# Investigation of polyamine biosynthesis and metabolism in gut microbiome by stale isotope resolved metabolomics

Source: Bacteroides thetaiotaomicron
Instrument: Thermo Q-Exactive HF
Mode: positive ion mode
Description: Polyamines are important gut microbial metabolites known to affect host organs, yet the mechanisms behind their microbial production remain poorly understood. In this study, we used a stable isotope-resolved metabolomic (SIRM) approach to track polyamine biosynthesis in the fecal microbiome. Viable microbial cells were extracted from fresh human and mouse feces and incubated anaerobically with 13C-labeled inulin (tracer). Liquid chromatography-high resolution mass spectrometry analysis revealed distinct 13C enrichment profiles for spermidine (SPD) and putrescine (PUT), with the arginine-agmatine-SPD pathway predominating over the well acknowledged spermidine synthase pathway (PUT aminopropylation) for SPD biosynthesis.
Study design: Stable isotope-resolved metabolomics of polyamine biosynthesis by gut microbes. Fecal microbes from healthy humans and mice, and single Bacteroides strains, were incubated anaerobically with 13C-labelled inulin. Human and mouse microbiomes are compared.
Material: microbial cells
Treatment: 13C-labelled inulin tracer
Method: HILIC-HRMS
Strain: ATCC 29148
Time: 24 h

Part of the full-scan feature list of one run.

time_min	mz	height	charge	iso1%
7.65	375.2350	3.9e5	-	-
7.66	123.0442	1.7e6	1	10
7.66	194.0447	9.0e5	-	-
7.66	556.3200	6.2e5	-	-
7.66	219.1339	5.0e5	-	-
7.66	134.0600	4.6e5	-	-
7.66	117.0769	2.7e5	-	-
7.67	147.0440	8.3e5	-	-
7.67	115.9984	7.4e5	-	-
7.67	91.0547	5.7e5	-	-
7.67	217.0818	4.3e5	-	-
7.67	264.6602	3.8e5	-	-
7.68	286.1395	2.7e6	-	-
7.68	278.6636	2.3e6	2	19
7.68	284.0988	1.9e6	1	12
7.68	143.0815	1.3e6	-	-
7.68	116.1418	1.2e6	-	-
7.68	119.0493	1.0e6	-	-
7.68	206.1023	8.5e5	-	-
7.68	234.1084	7.6e5	-	-
7.68	343.2337	5.8e5	-	-
7.68	162.1187	4.3e5	-	-
7.68	298.0411	4.2e5	-	-
7.68	385.2190	4.1e5	-	-
7.68	244.0927	4.1e5	-	-
7.68	201.0869	3.9e5	-	-
7.68	162.2296	3.8e5	-	-
7.68	95.0496	3.6e5	-	-
7.68	306.6765	3.5e5	2	29
7.68	204.1958	3.2e5	-	-
7.69	307.6574	1.1e6	-	-
7.69	174.1601	9.5e5	-	-
7.69	519.4153	7.4e5	-	-
7.69	428.2107	3.7e5	-	-
7.69	279.1008	3.6e5	-	-
7.69	339.1396	3.6e5	-	-
7.69	249.0902	3.2e5	-	-
7.69	115.9853	2.9e5	-	-
7.69	434.1954	2.8e5	2	53
7.69	331.1610	2.6e5	-	-
7.69	107.0497	2.6e5	-	-
7.69	332.1561	2.6e5	-	-
7.70	176.0917	6.7e5	-	-
7.70	162.1057	3.2e5	-	-
7.71	182.0733	6.3e5	-	-
7.71	363.1547	4.3e5	-	-
7.71	198.0873	4.2e5	-	-
7.71	173.1159	3.5e5	-	-
7.71	247.6578	3.3e5	-	-
7.72	308.1590	4.0e5	-	-
7.73	183.0776	3.0e5	-	-
7.73	183.0785	2.9e5	-	-
7.74	501.5762	3.0e5	-	-
7.76	168.0490	1.3e6	1	6
7.76	162.1041	4.2e5	-	-
7.76	257.1424	3.3e5	-	-
7.76	295.1845	3.2e5	-	-
7.79	199.0825	2.3e6	-	-
7.79	149.0267	6.8e5	-	-
7.79	306.1591	5.2e5	-	-
7.79	278.1529	5.2e5	-	-
7.79	116.1430	3.1e5	-	-
7.79	161.0920	3.0e5	-	-
7.80	317.2181	2.7e6	-	-
7.80	148.0967	2.5e6	-	-
7.80	294.1810	2.0e6	-	-
7.80	172.1205	9.9e5	-	-
7.80	190.1073	6.3e5	-	-
7.80	159.1128	6.2e5	-	-
7.80	230.0770	3.8e5	-	-
7.80	182.0732	3.5e5	-	-
7.80	304.1864	3.4e5	-	-
7.80	419.2319	2.9e5	-	-
7.80	174.1181	2.8e5	-	-
7.83	199.1314	4.2e5	-	-
7.84	162.1227	2.5e5	-	-
7.86	104.0709	2.1e6	-	-
7.86	310.3102	4.9e5	-	-
7.86	318.2217	4.2e5	-	-
7.86	384.1874	4.1e5	-	-
7.86	163.1094	3.3e5	-	-
7.86	261.1192	2.9e5	-	-
7.86	499.2561	2.8e5	-	-
7.87	134.0812	2.6e6	-	-
7.87	145.0971	1.0e6	-	-
7.87	419.2139	6.4e5	2	48
7.87	164.1164	4.7e5	-	-
7.87	388.2553	3.3e5	-	-
7.88	322.1871	2.1e6	1	21
7.88	202.1800	5.7e5	1	17
7.88	193.0641	4.6e5	-	-
7.88	513.7276	2.9e5	-	-
7.88	237.6370	2.7e5	-	-
7.89	355.3680	9.5e5	-	-
7.90	147.0222	1.4e6	-	-
7.90	192.5975	3.0e5	-	-
7.91	189.0869	1.9e6	-	-
7.91	147.1209	4.7e5	-	-
7.91	175.0982	2.8e5	-	-
7.92	346.0544	3.8e5	-	-
7.92	450.1603	2.9e5	-	-
7.93	249.1450	9.7e5	-	-
7.94	282.1182	2.8e6	1	15
7.94	342.1769	1.8e6	2	34
7.94	347.2286	1.2e6	-	-
7.94	214.1185	1.1e6	1	11
7.94	229.1182	8.7e5	1	9
7.94	277.6557	6.3e5	-	-
7.94	357.2129	5.9e5	-	-
7.94	124.0394	5.6e5	-	-
7.94	193.0819	5.6e5	-	-
7.94	587.2659	5.5e5	1	30
7.94	366.3729	3.3e5	1	29
7.95	340.3480	5.0e5	-	-
7.97	132.1019	1.4e6	-	-
7.97	144.1019	1.2e6	1	8
7.97	249.6468	2.5e5	-	-
7.98	417.1911	1.5e6	-	-
7.98	336.3258	6.7e5	-	-
7.98	248.1320	5.4e5	-	-
7.98	264.1076	3.8e5	-	-
7.99	104.0709	2.6e6	-	-
7.99	371.2036	2.8e5	-	-
8.01	229.0931	3.2e5	-	-
8.02	313.1742	3.0e6	1	7
8.02	132.1020	1.6e6	-	-
8.02	361.1715	7.8e5	-	-
8.02	427.2297	6.5e5	2	50
8.02	176.1049	4.7e5	-	-
8.02	418.1943	3.6e5	-	-
8.02	275.0694	3.3e5	-	-
8.02	490.2141	2.7e5	1	31
8.03	104.0710	3.3e6	-	-
8.03	334.1792	3.4e5	-	-
8.03	129.1023	2.8e5	-	-
8.04	112.0760	5.7e5	-	-
8.04	323.1605	3.3e5	-	-
8.04	349.2078	3.2e5	-	-
8.05	175.0997	4.7e5	-	-
8.06	175.1191	3.0e5	-	-
8.07	318.1770	4.9e5	-	-
8.07	299.6730	3.5e5	-	-
8.07	420.2815	3.1e5	-	-
8.07	272.1338	2.9e5	-	-
8.07	333.1903	2.8e5	-	-
8.07	243.1451	2.6e5	-	-
8.07	197.0894	2.5e5	-	-
8.08	133.0608	1.2e6	1	6
8.09	147.1128	4.8e5	-	-
8.12	386.2396	1.6e6	1	21
8.12	123.5944	1.2e6	-	-
8.12	299.1712	9.6e5	-	-
8.12	313.6758	9.1e5	-	-
8.12	290.1710	8.5e5	1	16
8.12	300.1665	5.3e5	-	-
8.12	374.2396	3.6e5	-	-
8.12	231.1452	3.2e5	-	-
8.13	440.7391	7.6e5	-	-
8.13	137.5973	5.6e5	-	-
8.19	441.4050	2.6e5	-	-
8.21	440.2379	1.7e6	1	16
8.21	193.6236	8.5e5	-	-
8.21	333.2131	6.5e5	-	-
8.21	211.1077	6.2e5	1	14
8.21	310.1131	4.9e5	-	-
8.21	346.2283	3.2e5	-	-
8.21	333.1718	2.8e5	-	-
8.22	385.1286	3.7e5	-	-
8.22	389.2390	3.3e5	-	-
8.23	489.3030	2.8e5	1	25
8.24	132.1020	1.6e6	-	-
8.24	244.0927	2.9e5	-	-
8.25	120.0657	2.9e6	-	-
8.25	345.2243	2.1e6	-	-
8.29	204.0979	2.6e6	1	8
8.29	640.2925	3.8e5	1	35
8.29	272.1604	3.3e5	-	-
8.29	385.6968	2.6e5	2	39
8.30	321.6734	2.5e6	2	22
8.30	384.4028	3.4e5	-	-
8.31	195.1234	3.2e5	-	-
8.31	257.1425	3.0e5	-	-
8.32	156.0768	3.1e6	-	-
8.32	224.1128	4.1e5	-	-
8.33	132.1020	1.5e6	-	-
8.35	122.0813	2.1e6	-	-
8.35	102.0553	1.3e6	-	-
8.35	178.0710	4.8e5	-	-
8.35	232.1397	3.5e5	-	-
8.35	220.0928	3.1e5	-	-
8.35	261.1081	2.7e5	-	-
8.36	383.3993	1.3e6	-	-
8.36	385.1953	8.0e5	-	-
8.36	322.6714	4.4e5	-	-
8.36	239.1388	4.3e5	-	-
8.36	361.2079	4.1e5	1	22
8.37	641.3363	3.3e5	-	-
8.38	104.0710	2.4e6	-	-
8.39	102.0553	1.7e6	-	-
8.41	318.1295	1.2e6	-	-
8.42	233.1132	2.9e6	1	12
8.42	443.7132	2.7e6	2	42
8.42	122.0814	2.6e6	1	5
8.42	471.2924	1.8e6	1	23
8.43	167.0815	3.2e6	1	10
8.43	288.6297	6.5e5	2	26
8.43	278.1530	6.3e5	-	-
8.43	315.1550	2.7e5	-	-
8.44	203.1390	1.6e6	1	12
8.44	74.0607	1.3e6	-	-
8.44	220.0638	5.5e5	-	-
8.44	361.2194	3.1e5	-	-
8.45	214.0908	4.4e5	-	-
8.47	341.0470	5.8e5	-	-
8.48	290.1346	9.3e5	1	15
8.48	306.1590	8.9e5	-	-
8.48	320.1451	6.6e5	-	-
8.48	548.7486	4.5e5	-	-
8.48	321.1404	4.0e5	-	-
8.48	256.1654	2.7e5	-	-
8.49	198.0972	2.3e6	-	-
8.50	241.1293	9.9e5	-	-
8.50	313.0520	6.2e5	-	-
8.50	236.1498	4.9e5	-	-
8.50	371.0576	3.0e5	-	-
8.51	74.0607	3.0e6	-	-
8.51	163.0601	2.6e5	-	-
8.53	331.2085	5.8e5	1	16
8.54	120.0603	5.6e5	-	-
8.56	166.0862	1.3e6	-	-
8.56	440.2244	1.3e6	1	23
8.56	163.0713	8.0e5	-	-
8.56	543.2404	3.7e5	1	23
8.56	203.0526	3.1e5	-	-
8.56	234.0971	2.0e6	-	-
8.56	365.1616	4.4e5	-	-
8.56	330.1294	4.0e5	-	-
8.56	231.6226	3.0e5	-	-
8.58	180.0866	3.2e5	-	-
8.59	422.2494	6.8e5	-	-
8.59	462.2376	4.7e5	-	-
8.60	478.2513	2.7e5	-	-
8.61	384.2057	2.2e6	1	11
8.61	253.1111	6.8e5	-	-
8.62	351.1822	1.9e6	2	39
8.62	303.2025	1.2e6	1	14
8.62	383.2035	1.1e6	-	-
8.62	389.2140	3.6e5	-	-
8.62	357.1879	3.4e5	-	-
8.62	335.1692	2.6e5	-	-
8.64	355.1973	9.6e5	-	-
8.64	384.7073	9.2e5	-	-
8.64	315.2025	4.7e5	-	-
8.65	84.0449	5.9e5	-	-
8.67	120.0606	1.2e6	-	-
8.67	121.0627	5.7e5	-	-
8.67	162.0760	2.8e5	-	-
8.67	192.1236	2.8e5	-	-
8.67	120.0576	2.7e5	-	-
8.69	457.3997	1.9e6	1	29
8.69	260.1715	6.3e5	-	-
8.69	390.1615	4.9e5	-	-
8.69	101.0794	4.5e5	-	-
8.70	468.7483	6.0e5	2	58
8.70	534.2593	5.8e5	-	-
8.71	342.1866	1.9e6	-	-
8.71	120.0616	1.0e6	-	-
8.71	124.0871	9.6e5	-	-
8.71	403.0837	8.7e5	-	-
8.71	430.1930	7.5e5	-	-
8.71	547.7642	6.7e5	2	66
8.71	360.2238	4.6e5	-	-
8.71	119.9747	3.9e5	-	-
8.71	207.6210	3.0e5	-	-
8.72	231.1451	2.5e6	-	-
8.72	503.2834	2.7e5	-	-
8.73	110.0716	2.1e6	-	-
8.73	238.6179	3.1e5	-	-
8.74	90.0554	2.9e6	-	-
8.74	111.0556	1.5e6	-	-
8.74	500.2553	2.6e5	-	-
8.75	450.2555	3.4e5	-	-
8.75	682.3622	2.8e5	-	-
8.76	418.7219	3.6e5	-	-
8.76	232.1484	2.9e5	-	-
8.77	457.2219	7.4e5	1	20
8.77	499.7541	3.5e5	-	-
8.77	320.1661	3.1e5	-	-
8.78	212.1393	3.1e5	-	-
8.79	304.8726	3.5e5	-	-
8.80	166.0862	1.7e6	-	-
8.80	150.0584	5.7e5	-	-
8.80	162.1124	5.4e5	-	-
8.80	192.0324	4.0e5	-	-
8.80	72.0814	3.4e5	-	-
8.80	535.2588	2.6e5	-	-
8.81	457.7233	3.4e5	-	-
8.81	501.2187	3.1e5	-	-
8.81	249.0538	2.7e5	-	-
8.81	128.0707	2.5e5	-	-
8.81	285.0293	6.9e5	-	-
8.81	164.0918	6.4e5	-	-
8.81	306.6582	6.1e5	2	25
8.81	302.1582	4.3e5	-	-
8.81	329.0832	4.0e5	-	-
8.81	408.2338	4.0e5	-	-
8.81	373.2276	3.7e5	-	-
8.82	286.0214	7.1e5	-	-
8.82	172.1696	3.3e5	-	-
8.87	372.2239	2.2e6	-	-
8.87	254.0149	5.2e5	-	-
8.87	104.1073	5.0e5	-	-
8.87	161.0919	4.4e5	-	-
8.87	221.6239	4.1e5	-	-
8.87	156.0636	2.9e5	-	-
8.87	400.2301	1.4e6	-	-
8.87	279.1589	6.2e5	-	-
8.87	338.1820	5.9e5	-	-
8.87	310.1758	5.2e5	-	-
8.87	505.2248	4.8e5	-	-
8.87	233.1066	4.4e5	-	-
8.87	512.2459	2.7e5	-	-
8.88	156.0689	1.1e6	-	-
8.88	258.0937	8.4e5	-	-
8.88	186.6157	6.3e5	2	23
8.88	257.8703	4.3e5	-	-
8.88	125.0003	2.9e5	-	-
8.89	155.9646	7.2e5	-	-
8.91	118.0864	3.0e6	-	-
8.91	278.6586	8.6e5	-	-
8.91	158.0806	6.0e5	-	-
8.91	497.7087	5.2e5	2	45
8.91	156.0864	4.8e5	-	-
8.91	248.1435	3.6e5	-	-
8.91	280.0917	3.3e5	-	-
8.91	155.5136	3.2e5	-	-
8.91	256.9133	3.1e5	-	-
8.91	257.8774	3.1e5	-	-
8.92	200.6187	2.1e6	2	20
8.92	554.3040	1.4e6	1	30
8.92	156.0842	1.3e6	-	-
8.92	156.0827	1.1e6	-	-
8.92	311.1459	1.1e6	-	-
8.92	156.1870	8.0e5	-	-
8.92	446.2606	6.2e5	-	-
8.92	586.2698	6.0e5	2	40
8.92	258.3449	5.8e5	-	-
8.92	263.6525	5.7e5	-	-
8.92	249.1451	5.3e5	-	-
8.92	190.0822	5.3e5	-	-
8.92	64.5267	4.2e5	-	-
8.92	126.0663	4.2e5	-	-
8.92	82.0534	4.2e5	-	-
8.92	403.2317	3.2e5	-	-
8.92	367.1642	2.9e5	-	-
8.92	64.5277	2.9e5	-	-
8.92	97.0400	2.9e5	-	-
8.92	542.7724	2.7e5	-	-
8.93	534.7582	4.7e5	-	-
8.93	155.9673	4.1e5	-	-
8.93	373.0729	3.7e5	-	-
8.93	156.0885	3.5e5	-	-
8.93	81.0454	3.3e5	-	-
8.93	210.0953	3.2e5	-	-
8.93	285.1443	3.1e5	-	-
8.93	401.2333	2.7e5	-	-
8.94	91.0587	1.6e6	-	-
8.95	157.0743	1.8e6	-	-
8.95	112.0589	4.1e5	-	-
8.95	95.0608	3.9e5	-	-
8.95	120.5765	3.2e5	-	-
8.95	156.6428	3.1e5	-	-
8.96	209.0920	2.7e6	-	-
8.96	219.1338	1.0e6	-	-
8.96	126.0221	7.6e5	-	-
8.96	412.7164	4.4e5	-	-
8.96	90.1038	3.1e5	-	-
8.96	74.0970	2.8e5	-	-
8.96	554.7543	2.7e5	-	-
8.97	90.0918	1.3e6	-	-
8.97	311.1234	4.4e5	-	-
8.97	109.0593	3.7e5	-	-
8.97	82.0534	3.5e5	-	-
8.97	258.3470	3.4e5	-	-
8.99	90.0516	4.0e5	-	-
9.01	82.0534	3.0e5	-	-
9.01	435.2018	2.5e5	-	-
9.02	203.1390	8.2e5	-	-
9.04	304.8724	2.7e5	-	-
9.06	333.1917	4.9e5	-	-
9.06	218.1498	2.9e5	-	-
9.07	182.0924	1.6e6	-	-
9.08	104.0709	2.0e6	-	-
9.09	118.0864	3.0e6	-	-
9.09	116.0708	2.4e6	-	-
9.09	166.0862	1.4e6	-	-
9.09	334.6771	7.2e5	-	-
9.09	86.0969	5.8e5	-	-
9.09	114.0664	3.6e5	-	-
9.10	156.1871	3.5e5	-	-
